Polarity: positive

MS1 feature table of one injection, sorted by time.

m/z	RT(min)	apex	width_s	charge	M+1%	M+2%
171.995	9.99	9.1e0	4	-	-	-
101.506	9.99	3.0e0	3	-	-	-
154.987	10.01	1.2e1	4	-	-	-
156.978	10.01	9.1e0	6	-	-	-
135.117	10.01	8.1e0	3	-	-	-
102.095	10.01	6.1e0	6	-	-	-
147.973	10.01	5.6e0	3	-	-	-
155.969	10.02	2.0e0	5	-	-	-
183.082	10.03	7.6e0	5	-	-	-
146.982	10.03	6.1e0	3	-	-	-
102.132	10.03	4.1e0	3	-	-	-
169.983	10.05	2.0e1	9	-	-	-
241.887	10.05	2.0e1	5	-	-	-
113.017	10.05	1.5e1	15	-	-	-
185.996	10.05	4.1e0	4	-	-	-
112.522	10.08	1.2e1	6	-	-	-
102.011	10.08	3.9e0	5	-	-	-
143.962	10.09	1.7e1	6	-	-	-
158.006	10.09	1.2e1	5	-	-	-
117.936	10.09	7.1e0	5	-	-	-
154.994	10.11	2.1e1	4	-	-	-
112.089	10.11	3.0e0	5	-	-	-
159.971	10.11	1.1e1	6	-	-	-
139.027	10.11	5.1e0	3	-	-	-
115.969	10.12	2.3e1	13	-	-	-
128.954	10.13	3.5e1	11	-	-	-
226.961	10.13	2.0e0	5	-	-	-
101.013	10.14	4.1e0	5	-	-	-
101.079	10.15	5.1e0	3	-	-	-
138.982	10.15	3.0e0	4	-	-	-
101.071	10.16	6.1e0	3	-	-	-
147.967	10.16	5.2e0	4	-	-	-
699.371	10.17	3.3e1	4	-	-	-
366.151	10.17	2.3e1	9	-	-	-
223.990	10.17	6.1e0	4	-	-	-
139.991	10.18	2.4e1	7	-	-	-
204.971	10.19	5.1e0	2	-	-	-
107.084	10.20	4.1e0	5	-	-	-
659.378	10.21	3.6e1	5	-	-	-
165.990	10.21	1.0e1	9	-	-	-
366.651	10.22	1.1e1	6	-	-	-
101.006	10.22	3.0e0	4	-	-	-
241.891	10.22	2.5e1	6	-	-	-
111.984	10.22	1.5e1	6	-	-	-
110.521	10.22	8.9e0	6	-	-	-
125.968	10.23	5.1e0	8	-	-	-
102.132	10.23	5.1e0	3	-	-	-
146.973	10.23	3.0e0	4	-	-	-
100.511	10.24	2.7e1	25	-	-	-
114.968	10.24	9.0e0	6	-	-	-
243.227	10.24	6.1e0	3	-	-	-
285.122	10.25	5.1e0	3	-	-	-
191.183	10.26	9.6e0	8	-	-	-
367.149	10.27	2.8e1	7	-	-	-
354.283	10.27	2.0e1	10	-	-	-
678.384	10.27	5.1e0	2	-	-	-
728.286	10.27	3.0e0	6	-	-	-
113.018	10.28	1.4e1	5	-	-	-
119.967	10.28	2.0e0	3	-	-	-
381.271	10.29	1.9e1	3	-	-	-
100.016	10.29	9.9e0	7	-	-	-
143.964	10.30	1.8e1	3	-	-	-
730.312	10.32	2.8e1	4	-	-	-
367.156	10.32	2.6e1	6	-	-	-
659.375	10.33	2.3e1	7	-	-	-
477.288	10.33	1.2e1	9	-	-	-
661.377	10.33	5.1e0	6	-	-	-
100.513	10.33	2.1e1	4	-	-	-
497.315	10.34	2.5e1	8	-	-	-
182.984	10.34	1.7e1	4	-	-	-
102.133	10.34	6.1e0	6	-	-	-
130.968	10.35	3.3e1	6	-	-	-
158.006	10.35	1.2e1	6	-	-	-
112.966	10.35	1.2e1	6	-	-	-
243.218	10.35	6.1e0	6	-	-	-
138.973	10.35	3.0e0	4	-	-	-
142.991	10.36	1.2e1	4	-	-	-
110.973	10.37	3.0e0	4	-	-	-
114.974	10.38	8.8e0	4	-	-	-
615.307	10.38	4.1e0	6	-	-	-
186.010	10.39	3.0e0	5	-	-	-
277.241	10.39	2.0e0	4	-	-	-
139.989	10.40	2.6e1	4	-	-	-
143.961	10.40	1.8e1	6	-	-	-
153.125	10.41	4.1e0	4	-	-	-
140.997	10.42	1.1e1	9	-	-	-
358.168	10.42	6.4e0	3	-	-	-
229.154	10.42	6.0e0	7	-	-	-
111.983	10.43	1.5e1	5	-	-	-
145.930	10.43	9.1e0	5	-	-	-
692.316	10.43	3.0e0	4	-	-	-
515.338	10.44	1.3e1	5	-	-	-
660.375	10.44	1.2e1	7	-	-	-
101.512	10.44	5.1e0	3	-	-	-
742.269	10.44	4.1e0	6	-	-	-
145.956	10.44	8.8e0	3	-	-	-
833.249	10.44	5.1e0	4	-	-	-
366.152	10.45	1.8e1	6	-	-	-
346.309	10.45	1.4e1	4	-	-	-
404.340	10.45	9.1e0	6	-	-	-
169.978	10.46	1.5e1	14	-	-	-
568.230	10.46	6.1e0	5	-	-	-
707.317	10.46	3.0e0	5	-	-	-
111.986	10.47	1.4e1	5	-	-	-
154.996	10.48	1.8e1	5	-	-	-
701.335	10.48	1.0e1	2	-	-	-
303.888	10.48	7.1e0	5	-	-	-
731.297	10.49	3.4e1	7	-	-	-
115.965	10.49	2.2e1	7	-	-	-
695.436	10.49	1.9e1	5	-	-	-
100.013	10.49	9.1e0	3	-	-	-
696.851	10.49	3.0e0	3	-	-	-
141.002	10.49	1.0e1	6	-	-	-
110.521	10.49	7.1e0	4	-	-	-
617.247	10.49	6.1e0	6	-	-	-
709.405	10.49	3.0e0	3	-	-	-
261.226	10.50	2.2e1	5	-	-	-
139.992	10.51	3.0e1	11	-	-	-
366.146	10.51	1.6e1	4	-	-	-
156.982	10.51	1.4e1	6	-	-	-
243.213	10.51	6.6e0	5	-	-	-
117.935	10.51	6.1e0	5	-	-	-
114.975	10.51	6.1e0	6	-	-	-
475.167	10.52	2.0e0	4	-	-	-
158.003	10.53	9.1e0	4	-	-	-
165.992	10.53	9.1e0	2	-	-	-
381.273	10.54	1.0e1	4	-	-	-
130.011	10.54	7.1e0	7	-	-	-
111.522	10.55	2.4e1	15	-	-	-
112.522	10.55	1.1e1	4	-	-	-
115.970	10.56	2.1e1	9	-	-	-
359.246	10.57	4.1e0	4	-	-	-
116.975	10.57	4.1e0	5	-	-	-
128.954	10.58	3.7e1	11	-	-	-
358.820	10.58	4.1e0	4	-	-	-
110.018	10.60	2.7e1	6	-	-	-
182.991	10.60	1.2e1	7	-	-	-
291.235	10.60	3.0e0	5	-	-	-
241.892	10.60	2.2e1	5	-	-	-
171.997	10.61	1.2e1	4	-	-	-
171.145	10.63	5.1e0	3	-	-	-
102.013	10.63	3.0e0	5	-	-	-
730.293	10.64	2.6e1	4	-	-	-
153.020	10.64	3.0e0	4	-	-	-
100.510	10.65	2.9e1	42	-	-	-
110.526	10.65	6.1e0	9	-	-	-
453.270	10.65	2.0e0	3	-	-	-
113.016	10.67	1.3e1	10	-	-	-
144.988	10.67	6.1e0	4	-	-	-
184.985	10.69	2.5e1	6	-	-	-
169.982	10.69	1.5e1	10	-	-	-
115.970	10.70	2.2e1	4	-	-	-
129.960	10.70	5.1e0	4	-	-	-
571.238	10.70	4.1e0	4	-	-	-
143.043	10.70	2.0e0	5	-	-	-
130.011	10.71	9.1e0	4	-	-	-
164.000	10.71	5.1e0	4	-	-	-
102.017	10.71	1.0e1	3	-	-	-
161.974	10.72	5.1e0	2	-	-	-
651.268	10.72	2.0e0	7	-	-	-
158.002	10.73	1.1e1	9	-	-	-
261.219	10.73	8.1e0	5	-	-	-
260.897	10.74	5.1e0	5	-	-	-
130.967	10.75	3.2e1	5	-	-	-
109.021	10.75	7.1e0	4	-	-	-
239.901	10.75	4.1e0	3	-	-	-
182.984	10.76	1.5e1	5	-	-	-
102.129	10.76	5.1e0	5	-	-	-
115.969	10.76	2.2e1	5	-	-	-
114.972	10.76	7.1e0	4	-	-	-
126.965	10.76	6.1e0	5	-	-	-
228.206	10.76	2.0e0	4	-	-	-
595.300	10.77	6.1e0	5	-	-	-
101.007	10.77	4.1e0	2	-	-	-
124.965	10.77	3.0e0	4	-	-	-
516.300	10.79	2.0e0	4	-	-	-
515.341	10.80	4.3e0	5	-	-	-
125.965	10.80	4.1e0	3	-	-	-
186.966	10.81	3.6e1	7	-	-	-
111.521	10.81	2.6e1	16	-	-	-
158.006	10.81	1.7e1	4	-	-	-
140.999	10.81	1.6e1	7	-	-	-
117.968	10.81	1.0e1	5	-	-	-
143.963	10.82	2.4e1	9	-	-	-
101.074	10.82	8.0e0	8	-	-	-
102.034	10.82	6.1e0	4	-	-	-
223.993	10.83	5.1e0	6	-	-	-
110.519	10.83	5.1e0	3	-	-	-
149.949	10.84	3.0e0	4	-	-	-
115.966	10.85	1.6e1	3	-	-	-
171.998	10.85	8.1e0	4	-	-	-
130.970	10.86	3.3e1	21	-	-	-
137.977	10.90	8.1e0	5	-	-	-
110.535	10.90	3.0e0	4	-	-	-
102.139	10.91	4.1e0	7	-	-	-
126.960	10.91	4.1e0	4	-	-	-
112.519	10.93	1.8e1	19	-	-	-
213.900	10.93	5.1e0	5	-	-	-
125.962	10.93	4.1e0	4	-	-	-
109.023	10.93	4.1e0	2	-	-	-
